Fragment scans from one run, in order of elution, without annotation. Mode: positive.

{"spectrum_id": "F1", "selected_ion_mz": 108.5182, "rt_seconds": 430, "mzs": [87.004, 94.509, 96.012, 97.510, 98.513, 99.510, 100.512, 102.845], "intensities": [8, 7, 9, 13, 100, 7, 9, 9]}

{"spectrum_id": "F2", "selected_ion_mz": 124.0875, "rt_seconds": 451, "mzs": [84.958, 115.956, 124.088], "intensities": [9, 6, 100]}

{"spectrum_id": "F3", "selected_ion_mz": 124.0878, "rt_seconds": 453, "mzs": [77.017, 116.974, 124.087], "intensities": [8, 8, 100]}

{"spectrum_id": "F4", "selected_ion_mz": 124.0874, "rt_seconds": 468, "mzs": [84.958, 107.061, 124.086], "intensities": [12, 14, 100]}

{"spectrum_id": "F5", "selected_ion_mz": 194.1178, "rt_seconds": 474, "mzs": [126.055, 128.987, 135.047, 164.079, 172.976, 194.121], "intensities": [6, 6, 21, 8, 4, 100]}

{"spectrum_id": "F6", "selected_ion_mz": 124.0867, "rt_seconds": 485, "mzs": [84.957, 90.946, 115.964, 124.085], "intensities": [11, 11, 5, 100]}

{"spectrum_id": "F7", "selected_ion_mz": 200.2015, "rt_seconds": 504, "mzs": [83.088, 97.102, 114.972, 118.887, 135.944, 155.977, 157.974, 158.962, 175.958, 176.971, 177.943, 187.117, 187.806, 200.203], "intensities": [8, 7, 4, 8, 5, 4, 4, 13, 5, 5, 12, 6, 5, 100]}

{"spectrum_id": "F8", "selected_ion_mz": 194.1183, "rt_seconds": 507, "mzs": [108.044, 135.047, 135.108, 136.036, 142.956, 149.074, 188.969, 194.121], "intensities": [6, 20, 5, 10, 6, 9, 6, 100]}

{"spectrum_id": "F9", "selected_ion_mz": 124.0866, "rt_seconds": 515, "mzs": [83.063, 122.015, 124.087], "intensities": [11, 8, 100]}

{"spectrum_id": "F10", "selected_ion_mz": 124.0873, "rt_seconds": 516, "mzs": [83.060, 84.958, 113.964, 124.087], "intensities": [8, 8, 5, 100]}

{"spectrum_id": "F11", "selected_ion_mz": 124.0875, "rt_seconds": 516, "mzs": [84.958, 121.030, 124.087], "intensities": [6, 5, 100]}

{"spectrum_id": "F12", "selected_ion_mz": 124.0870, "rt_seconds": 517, "mzs": [123.040, 123.057, 123.087, 124.043, 124.087], "intensities": [9, 12, 7, 49, 100]}

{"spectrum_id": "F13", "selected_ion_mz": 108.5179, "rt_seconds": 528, "mzs": [77.999, 87.006, 96.009, 97.010], "intensities": [70, 100, 79, 55]}

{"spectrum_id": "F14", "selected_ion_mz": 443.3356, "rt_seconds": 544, "mzs": [99.117, 132.102, 162.910, 171.015, 176.013, 207.175, 242.988, 284.157, 310.113, 350.432, 381.959, 388.038, 419.075, 443.331], "intensities": [7, 9, 10, 8, 7, 7, 12, 8, 8, 10, 9, 7, 9, 100]}

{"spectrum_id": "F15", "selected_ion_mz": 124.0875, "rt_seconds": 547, "mzs": [84.959, 124.087], "intensities": [5, 100]}

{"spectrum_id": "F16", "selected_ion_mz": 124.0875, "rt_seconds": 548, "mzs": [83.059, 84.040, 91.024, 115.963, 124.089], "intensities": [8, 5, 8, 3, 100]}

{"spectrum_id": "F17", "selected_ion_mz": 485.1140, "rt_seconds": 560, "mzs": [125.024, 206.036, 207.971, 222.027, 225.033, 226.891, 291.025, 299.068, 307.027, 337.997, 437.294, 465.834, 483.255, 485.115], "intensities": [7, 7, 7, 8, 7, 7, 9, 8, 7, 7, 8, 8, 9, 100]}

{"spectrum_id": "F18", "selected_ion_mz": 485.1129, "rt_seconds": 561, "mzs": [171.116, 172.068, 221.145, 229.029, 254.176, 284.966, 291.077, 323.150, 339.289, 424.202, 439.209, 469.192, 482.822, 485.110], "intensities": [8, 11, 8, 7, 7, 11, 13, 8, 10, 9, 9, 8, 11, 100]}

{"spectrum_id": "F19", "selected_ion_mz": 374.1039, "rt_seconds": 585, "mzs": [87.058, 109.095, 141.105, 186.082, 268.134, 270.088, 284.929, 311.241, 312.089, 326.050, 356.101, 372.207, 372.285, 374.109], "intensities": [8, 12, 12, 8, 9, 16, 9, 9, 9, 15, 50, 14, 9, 100]}

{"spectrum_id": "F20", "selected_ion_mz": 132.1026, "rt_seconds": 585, "mzs": [86.097, 132.101], "intensities": [100, 51]}

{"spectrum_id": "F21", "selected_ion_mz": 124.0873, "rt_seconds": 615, "mzs": [123.034, 123.055, 123.088, 124.011, 124.041, 124.088], "intensities": [5, 9, 11, 4, 38, 100]}

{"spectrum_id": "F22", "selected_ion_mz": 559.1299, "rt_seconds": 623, "mzs": [188.022, 259.961, 270.013, 280.113, 300.067, 356.980, 372.105, 373.104, 375.377, 412.038, 421.942, 423.952, 497.552, 559.132], "intensities": [3, 2, 2, 2, 4, 3, 5, 6, 3, 3, 3, 2, 3, 100]}

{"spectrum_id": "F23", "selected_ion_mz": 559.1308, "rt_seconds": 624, "mzs": [223.066, 224.073, 225.059, 227.038, 251.124, 285.012, 299.056, 299.084, 300.069, 357.071, 371.104, 372.095, 373.102, 559.130], "intensities": [3, 2, 1, 2, 1, 1, 1, 1, 2, 1, 2, 1, 7, 100]}

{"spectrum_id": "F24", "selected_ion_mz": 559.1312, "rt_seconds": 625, "mzs": [137.107, 193.001, 225.049, 227.052, 234.038, 273.183, 285.016, 371.104, 372.092, 373.100, 374.096, 425.306, 522.056, 559.132], "intensities": [2, 1, 3, 2, 1, 1, 2, 3, 1, 4, 2, 2, 1, 100]}

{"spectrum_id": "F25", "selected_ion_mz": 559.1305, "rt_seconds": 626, "mzs": [102.092, 223.061, 228.993, 285.007, 299.073, 301.053, 356.070, 357.062, 373.093, 504.870, 513.881, 549.545, 557.174, 559.131], "intensities": [2, 2, 2, 2, 2, 2, 3, 2, 2, 2, 2, 2, 3, 100]}

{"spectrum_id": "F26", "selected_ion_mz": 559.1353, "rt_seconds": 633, "mzs": [118.040, 204.091, 271.170, 300.074, 350.829, 370.053, 372.106, 415.030, 468.881, 491.294, 506.878, 529.575, 557.541, 559.131], "intensities": [6, 7, 7, 6, 5, 5, 5, 7, 5, 8, 8, 9, 6, 100]}

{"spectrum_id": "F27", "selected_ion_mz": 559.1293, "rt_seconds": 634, "mzs": [133.990, 168.041, 226.944, 292.889, 324.022, 325.148, 354.084, 356.075, 359.900, 361.047, 477.446, 499.026, 507.364, 559.128], "intensities": [8, 10, 8, 7, 9, 8, 8, 8, 10, 8, 8, 10, 11, 100]}

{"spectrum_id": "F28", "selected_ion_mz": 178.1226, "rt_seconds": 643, "mzs": [81.068, 119.047, 135.933, 178.125], "intensities": [11, 10, 12, 100]}

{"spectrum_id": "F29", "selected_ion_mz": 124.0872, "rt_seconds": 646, "mzs": [83.058, 124.087], "intensities": [3, 100]}

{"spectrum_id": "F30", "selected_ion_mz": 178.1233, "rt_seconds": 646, "mzs": [91.054, 119.045, 135.089, 157.051, 178.126], "intensities": [10, 18, 11, 11, 100]}

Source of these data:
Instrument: maXis
Study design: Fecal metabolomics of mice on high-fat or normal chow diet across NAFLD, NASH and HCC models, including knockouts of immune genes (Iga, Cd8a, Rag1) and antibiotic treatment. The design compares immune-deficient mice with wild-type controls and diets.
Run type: blank
Method: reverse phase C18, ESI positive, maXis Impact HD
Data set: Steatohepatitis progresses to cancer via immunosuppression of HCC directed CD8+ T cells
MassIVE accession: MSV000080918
